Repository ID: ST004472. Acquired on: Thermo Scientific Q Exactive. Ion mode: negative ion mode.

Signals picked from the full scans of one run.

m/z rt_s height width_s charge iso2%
507.007 901 6.1e4 5 - -
582.979 901 4.9e4 6 - -
740.979 902 3.9e5 15 - -
649.009 902 3.4e5 15 - -
512.986 902 3.1e5 11 2 -
628.477 902 2.6e5 5 - -
504.970 902 2.4e5 9 - -
884.955 902 2.1e5 7 - -
770.976 902 2.1e5 3 - -
345.219 902 1.9e5 7 - -
688.973 902 1.9e5 11 - -
331.000 902 1.5e5 7 - -
715.981 902 1.5e5 5 - -
375.179 902 1.4e5 4 - -
741.953 902 1.3e5 5 - -
815.942 902 7.6e4 4 - -
427.300 902 6.4e4 9 - -
305.100 902 6.1e4 5 - -
534.493 902 4.1e5 15 - -
822.981 902 3.2e5 16 - -
209.999 902 2.2e5 6 - -
863.005 902 1.8e5 3 - -
198.975 902 1.3e5 15 - -
181.087 902 1.2e5 14 - -
568.009 902 1.2e5 7 - -
426.737 902 5.3e4 10 - -
118.969 903 3.1e5 24 - -
885.964 903 2.3e5 6 - -
754.974 903 1.8e5 9 - -
344.810 903 1.7e5 14 - -
225.994 903 1.5e5 11 - -
927.468 903 6.5e4 6 - -
457.182 903 5.7e4 9 - -
904.983 904 2.2e5 10 - -
183.013 904 1.7e5 13 - -
639.956 904 1.3e5 7 - -
180.932 904 1.2e5 11 - -
606.970 904 2.2e5 3 - -
140.009 904 1.4e5 3 - -
389.005 904 1.3e5 8 - -
